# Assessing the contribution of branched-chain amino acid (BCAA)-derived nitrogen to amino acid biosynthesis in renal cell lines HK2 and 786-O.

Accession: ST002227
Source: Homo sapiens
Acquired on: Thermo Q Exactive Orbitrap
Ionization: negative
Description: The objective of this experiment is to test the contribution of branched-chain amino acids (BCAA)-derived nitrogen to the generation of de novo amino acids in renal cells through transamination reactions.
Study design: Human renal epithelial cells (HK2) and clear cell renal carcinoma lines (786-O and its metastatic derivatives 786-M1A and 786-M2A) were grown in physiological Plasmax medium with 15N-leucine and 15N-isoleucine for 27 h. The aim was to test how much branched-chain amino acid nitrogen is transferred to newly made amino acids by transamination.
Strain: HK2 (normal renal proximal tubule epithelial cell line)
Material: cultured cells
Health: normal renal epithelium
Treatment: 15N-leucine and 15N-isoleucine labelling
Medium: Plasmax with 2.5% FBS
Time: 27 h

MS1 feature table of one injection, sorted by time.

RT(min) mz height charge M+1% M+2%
9.34 95.014 7.7e4 - - -
9.34 239.022 6.4e4 - - -
9.34 161.056 6.3e4 - - -
9.34 366.107 5.8e4 - - -
9.36 95.980 5.6e5 - - -
9.36 105.936 4.6e5 - - -
9.36 262.005 4.3e5 - - -
9.36 268.103 4.3e5 1 11 -
9.36 304.015 2.5e5 - - -
9.36 301.058 2.0e5 - - -
9.36 115.920 1.8e5 - - -
9.36 283.101 1.0e5 - - -
9.36 94.992 9.7e4 - - -
9.36 347.102 8.5e4 - - -
9.36 201.076 7.8e4 - - -
9.36 172.142 7.1e4 - - -
9.36 94.977 6.9e4 - - -
9.36 473.238 5.7e4 - - -
9.36 172.949 5.4e4 - - -
9.39 103.999 6.2e5 - - -
9.39 96.969 4.9e5 - - -
9.39 188.092 3.4e5 1 7 -
9.39 277.058 3.4e5 - - -
9.39 147.029 2.8e5 - - -
9.39 192.036 2.3e5 - - -
9.39 189.076 1.9e5 - - -
9.39 242.103 1.4e5 - - -
9.39 149.097 1.2e5 - - -
9.39 149.045 1.1e5 - - -
9.39 118.046 6.9e4 - - -
9.39 542.127 5.9e4 - - -
9.39 263.003 5.8e4 - - -
9.39 283.029 5.5e4 - - -
9.39 389.077 5.4e4 - - -
9.41 293.175 5.3e5 - - -
9.41 102.056 4.3e5 - - -
9.41 171.066 2.2e5 - - -
9.41 258.008 1.3e5 - - -
9.41 141.092 1.1e5 - - -
9.41 238.108 1.1e5 - - -
9.41 184.027 1.0e5 - - -
9.41 109.052 9.9e4 - - -
9.43 310.125 7.4e5 1 14 -
9.43 436.164 2.4e5 - - -
9.43 349.161 2.0e5 - - -
9.43 589.215 1.0e5 - - -
9.43 120.045 8.5e4 - - -
9.43 327.076 8.4e4 - - -
9.43 154.081 7.8e4 - - -
9.43 94.977 7.4e4 - - -
9.43 153.047 6.6e4 - - -
9.45 96.969 5.0e5 - - -
9.45 238.127 3.7e5 1 16 -
9.45 164.035 3.0e5 - - -
9.45 271.101 2.5e5 - - -
9.45 281.150 1.5e5 - - -
9.45 186.019 1.3e5 - - -
9.45 143.915 1.0e5 - - -
9.45 231.098 9.7e4 - - -
9.45 260.128 9.4e4 - - -
9.45 118.046 7.0e4 - - -
9.45 277.143 6.8e4 - - -
9.45 223.108 6.4e4 - - -
9.45 458.146 6.2e4 - - -
9.45 226.108 6.0e4 - - -
9.45 371.065 5.9e4 - - -
9.45 227.128 5.4e4 - - -
9.45 83.036 5.3e4 - - -
9.47 96.977 4.0e5 - - -
9.47 76.970 3.9e5 - - -
9.47 305.095 1.9e5 - - -
9.47 170.082 1.5e5 - - -
9.47 293.015 1.0e5 - - -
9.47 307.165 8.0e4 - - -
9.47 153.092 5.7e4 - - -
9.47 460.164 5.5e4 - - -
9.47 191.019 5.3e4 - - -
9.49 90.971 4.7e5 - - -
9.49 127.897 3.6e5 - - -
9.49 155.059 3.5e5 - - -
9.49 93.045 2.7e5 - - -
9.49 137.035 2.3e5 - - -
9.49 154.055 2.2e5 - - -
9.49 261.131 1.4e5 - - -
9.49 341.149 1.4e5 - - -
9.49 154.082 1.3e5 - - -
9.49 154.043 1.2e5 - - -
9.49 394.145 1.1e5 - - -
9.49 170.101 7.3e4 - - -
9.51 84.009 4.5e5 - - -
9.51 112.051 3.4e5 - - -
9.51 214.044 2.2e5 - - -
9.51 304.026 2.1e5 - - -
9.51 162.076 1.9e5 - - -
9.51 262.144 1.4e5 - - -
9.51 215.092 1.3e5 - - -
9.51 294.178 1.2e5 - - -
9.51 215.039 1.1e5 - - -
9.51 442.167 1.1e5 - - -
9.51 244.118 1.0e5 - - -
9.51 253.958 9.9e4 - - -
9.51 187.060 8.8e4 - - -
9.51 136.051 8.6e4 - - -
9.51 430.155 7.4e4 - - -
9.51 177.033 5.6e4 - - -
9.53 131.059 1.1e5 - - -
9.53 254.988 9.1e4 - - -
9.53 78.959 8.4e4 - - -
9.53 94.993 8.3e4 - - -
9.53 471.146 7.6e4 - - -
9.53 88.032 7.1e4 - - -
9.53 78.957 6.2e4 - - -
9.55 169.098 6.6e5 - - -
9.55 114.056 4.2e5 - - -
9.55 289.116 3.4e5 - - -
9.55 110.072 2.6e5 - - -
9.55 466.166 1.7e5 - - -
9.55 540.215 1.4e5 - - -
9.55 251.960 1.3e5 - - -
9.55 324.057 1.1e5 - - -
9.55 203.028 9.0e4 - - -
9.55 185.081 8.5e4 - - -
9.55 693.265 6.4e4 - - -
9.55 103.003 6.2e4 - - -
9.55 343.062 5.9e4 - - -
9.55 269.981 5.8e4 - - -
9.57 121.029 8.6e5 - - -
9.57 156.066 2.5e5 - - -
9.57 309.131 1.7e5 - - -
9.57 127.076 1.5e5 - - -
9.57 411.164 1.3e5 - - -
9.57 219.003 1.3e5 - - -
9.57 219.184 9.1e4 - - -
9.57 170.054 7.6e4 - - -
9.57 562.197 5.8e4 - - -
9.57 310.101 5.7e4 - - -
9.57 229.082 5.4e4 - - -
9.59 328.026 7.8e5 1 11 10
9.59 108.012 3.0e5 - - -
9.59 242.079 2.5e5 - - -
9.59 154.067 1.4e5 - - -
9.59 154.041 1.2e5 - - -
9.59 96.984 1.2e5 - - -
9.59 409.146 9.2e4 - - -
9.59 125.000 8.1e4 - - -
9.59 282.091 7.9e4 - - -
9.59 142.050 6.7e4 - - -
9.59 235.120 5.3e4 - - -
9.61 226.048 5.0e5 1 9 -
9.61 176.043 3.7e5 1 10 -
9.61 230.019 2.5e5 - - -
9.61 340.077 1.7e5 - - -
9.61 152.995 1.6e5 - - -
9.61 360.068 1.0e5 - - -
9.61 428.108 1.0e5 - - -
9.61 181.026 1.0e5 - - -
9.61 402.077 9.4e4 - - -
9.61 513.196 7.4e4 - - -
9.61 78.958 6.7e4 - - -
9.61 644.266 5.9e4 - - -
9.61 127.051 5.5e4 - - -
9.64 192.987 5.5e5 - - -
9.64 105.936 4.6e5 - - -
9.64 331.113 4.2e5 1 19 -
9.64 302.100 3.6e5 - - -
9.64 239.039 3.4e5 - - -
9.64 295.101 1.7e5 - - -
9.64 300.084 1.4e5 - - -
9.64 213.016 1.0e5 - - -
9.64 575.197 6.0e4 - - -
9.64 228.064 5.3e4 - - -
9.66 76.970 3.5e5 - - -
9.66 288.075 2.3e5 - - -
9.66 316.116 9.0e4 - - -
9.66 154.070 6.8e4 - - -
9.66 214.970 5.4e4 - - -
9.68 281.977 4.3e5 - - -
9.68 261.063 1.4e5 - - -
9.68 154.087 1.3e5 - - -
9.68 381.109 7.0e4 - - -
9.68 133.087 6.3e4 - - -
9.70 90.971 5.5e5 - - -
9.70 285.063 2.0e5 - - -
9.70 207.003 1.1e5 - - -
9.70 406.004 8.1e4 - - -
9.70 217.057 6.6e4 - - -
9.70 282.976 5.4e4 - - -
9.72 108.012 5.3e5 - - -
9.72 249.149 1.8e5 - - -
9.72 420.117 6.2e4 - - -
9.72 311.098 5.8e4 - - -
9.72 219.208 5.5e4 - - -
9.72 94.990 5.4e4 - - -
9.74 215.032 5.1e5 - - -
9.74 134.894 2.9e5 - - -
9.74 183.081 2.9e5 - - -
9.74 240.143 1.5e5 1 20 -
9.74 217.029 1.5e5 - - -
9.74 292.071 1.1e5 - - -
9.74 219.185 9.0e4 - - -
9.74 359.954 7.1e4 - - -
9.74 446.041 6.0e4 - - -
9.74 347.074 6.0e4 - - -
9.78 193.035 2.3e5 - - -
9.80 196.054 2.4e5 1 21 -
9.82 138.019 6.6e5 - - -
9.82 174.954 5.8e5 - - -
9.82 208.984 8.6e4 - - -
9.82 172.949 5.4e4 - - -
9.84 76.970 3.5e5 - - -
9.84 174.961 1.1e5 - - -
9.84 94.993 1.0e5 - - -
9.84 93.018 6.1e4 - - -
9.87 90.971 6.1e5 - - -
9.87 162.959 2.3e5 - - -
9.87 119.048 6.2e4 - - -
9.87 400.867 5.8e4 - - -
9.89 142.917 1.2e5 - - -
9.89 374.093 1.1e5 - - -
9.91 146.965 3.1e5 - - -
9.91 139.022 6.6e4 - - -
9.91 236.952 5.5e4 - - -
9.93 105.936 5.3e5 - - -
9.93 96.969 5.0e5 - - -
9.93 184.967 1.7e5 - - -
9.93 94.977 6.6e4 - - -
9.93 172.950 6.2e4 - - -
9.93 89.043 5.5e4 - - -
9.95 275.053 7.4e4 - - -
9.97 122.967 1.3e5 - - -
9.99 146.058 8.1e5 - - -
9.99 325.124 1.6e5 - - -
9.99 302.072 1.1e5 - - -
9.99 145.055 8.4e4 - - -
10.01 385.145 1.2e5 - - -
10.01 313.000 9.6e4 - - -
10.04 322.112 1.9e5 - - -
10.04 94.993 1.1e5 - - -
10.04 239.076 8.4e4 - - -
10.06 167.043 7.3e5 1 5 -
10.06 273.007 1.3e5 - - -
10.06 378.971 8.4e4 - - -
10.06 107.025 5.8e4 - - -
10.06 201.019 5.7e4 - - -
10.08 127.051 7.4e5 1 7 -
10.08 313.112 5.7e5 1 7 -
10.08 128.035 5.5e5 - - -
10.08 230.039 5.0e5 1 6 -
10.08 403.554 1.6e5 2 48 -
10.08 320.024 1.1e5 - - -
10.08 229.043 1.1e5 - - -
10.08 321.022 8.4e4 - - -
10.08 314.108 7.1e4 - - -
10.10 299.096 6.6e5 1 7 -
10.10 207.035 1.7e5 - - -
10.10 397.003 1.6e5 - - -
10.10 125.035 9.5e4 - - -
10.10 308.097 9.5e4 - - -
10.10 95.025 9.1e4 - - -
10.10 311.109 7.9e4 - - -
10.10 300.092 6.2e4 - - -
10.10 343.061 5.7e4 - - -
10.12 121.029 7.9e5 - - -
10.12 132.043 2.1e5 - - -
10.12 145.044 8.8e4 - - -
10.12 219.185 7.8e4 - - -
10.12 145.080 5.7e4 - - -
10.12 128.048 5.7e4 - - -
10.12 219.142 5.5e4 - - -
10.14 113.035 7.6e5 1 5 -
10.14 305.010 5.3e5 - - -
10.14 129.092 4.7e5 - - -
10.14 114.019 4.5e5 - - -
10.14 134.894 1.6e5 - - -
10.14 209.933 7.6e4 - - -
10.14 203.020 5.5e4 - - -
10.16 153.028 2.9e5 - - -
10.16 285.081 2.7e5 - - -
10.16 111.020 1.6e5 - - -
10.16 382.988 1.0e5 - - -
10.16 155.071 6.0e4 - - -
10.18 168.043 4.1e5 - - -
10.18 216.023 3.9e5 - - -
10.18 193.020 7.6e4 - - -
10.18 298.984 6.5e4 - - -
10.18 215.028 5.5e4 - - -
10.20 195.905 2.8e5 - - -
10.20 249.054 2.2e5 - - -
10.20 203.834 2.2e5 - - -
10.20 156.943 1.7e5 - - -
10.20 94.993 1.2e5 - - -
10.20 258.991 8.7e4 - - -
10.20 131.051 5.4e4 - - -
10.22 116.928 8.5e5 - - -
10.22 205.832 2.2e5 - - -
10.22 254.881 1.9e5 - - -
10.22 140.919 1.3e5 - - -
10.22 180.812 1.1e5 - - -
10.22 219.186 8.3e4 - - -
10.22 365.134 7.1e4 - - -
10.22 94.983 6.6e4 - - -
10.22 222.764 5.4e4 - - -
10.24 214.832 4.4e5 - - -
10.24 364.955 5.4e4 - - -
10.27 228.931 2.4e5 - - -
10.27 80.917 2.0e5 - - -
10.27 334.895 1.2e5 - - -
10.27 114.901 6.1e4 - - -
10.29 208.934 8.2e5 - - -
10.29 125.900 7.4e5 - - -
10.29 134.864 6.3e5 - - -
10.29 146.965 4.3e5 - - -
10.29 286.911 3.8e5 - - -
10.29 144.975 3.3e5 - - -
10.29 210.931 3.2e5 - - -
10.29 136.863 2.6e5 - - -
10.29 134.894 2.5e5 - - -
10.29 215.032 1.8e5 - - -
10.29 288.908 1.7e5 - - -
10.29 294.902 1.1e5 - - -
10.29 209.933 9.5e4 - - -
10.29 222.914 7.8e4 - - -
10.29 328.878 7.1e4 - - -
10.29 400.867 6.3e4 - - -
10.31 272.882 4.9e5 - - -
10.31 84.009 4.6e5 - - -
10.31 212.834 4.2e5 - - -
10.31 219.163 8.7e4 - - -
10.31 140.978 8.4e4 - - -
10.31 262.906 6.0e4 - - -
10.31 312.913 5.4e4 - - -
10.33 90.971 7.8e5 - - -
10.33 104.035 4.5e5 - - -
10.33 313.930 3.5e5 - - -
10.33 78.919 1.7e5 - - -
10.33 155.946 1.6e5 - - -
10.33 292.891 1.5e5 - - -
10.33 94.993 1.3e5 - - -
10.33 188.939 1.2e5 - - -
10.33 192.911 9.3e4 - - -
10.33 350.860 8.4e4 - - -
10.33 207.829 8.4e4 - - -
10.33 196.902 8.2e4 - - -
10.33 311.901 5.4e4 - - -
10.35 173.957 8.3e5 - - -
10.35 233.923 2.5e5 - - -
10.35 167.851 2.2e5 - - -
10.35 234.921 2.0e5 - - -
10.35 252.883 2.0e5 - - -
10.35 117.928 1.1e5 - - -
10.35 273.882 9.6e4 - - -
10.35 206.949 6.7e4 - - -
10.35 391.907 6.3e4 - - -
10.35 370.868 5.5e4 - - -
10.37 664.116 7.5e5 1 31 8
10.37 310.901 2.6e5 - - -
10.37 99.045 1.7e5 - - -
10.37 332.858 7.9e4 - - -
10.37 94.984 7.6e4 - - -
10.37 314.929 6.9e4 - - -
10.37 336.898 5.9e4 - - -
10.37 686.097 5.3e4 - - -
10.39 170.996 6.8e5 - - -
10.39 235.953 4.7e5 - - -
10.39 372.021 1.9e5 - - -
10.39 456.004 1.1e5 - - -
10.39 166.957 1.1e5 - - -
10.39 351.036 1.0e5 - - -
10.39 330.861 8.9e4 - - -
10.39 145.050 7.5e4 - - -
10.39 333.059 6.3e4 - - -
10.39 215.055 5.9e4 - - -
10.39 331.554 5.9e4 - - -
10.41 84.009 5.4e5 - - -
10.41 129.092 5.1e5 - - -
10.41 125.900 4.8e5 - - -
10.41 350.039 3.6e5 - - -
10.41 194.868 2.6e5 - - -
10.41 355.977 2.3e5 - - -
10.41 411.089 2.1e5 - - -
10.41 247.989 9.0e4 - - -
10.41 133.014 7.1e4 - - -
10.43 76.521 4.8e5 - - -
10.43 140.071 2.0e5 - - -
10.43 679.104 1.8e5 1 67 -
10.43 366.989 1.8e5 - - -
10.43 244.118 1.3e5 - - -
10.43 105.032 1.1e5 - - -
10.43 184.061 1.0e5 - - -
10.43 245.102 8.9e4 - - -
10.43 175.060 8.8e4 - - -
10.43 216.087 6.9e4 - - -
10.45 306.090 8.5e5 - - -
10.45 219.063 7.6e5 - - -
10.45 153.032 4.6e5 - - -
10.45 344.023 2.0e5 - - -
10.45 94.982 1.4e5 - - -
10.45 321.007 1.3e5 - - -
10.47 103.999 6.7e5 - - -
10.47 306.133 5.9e5 - - -
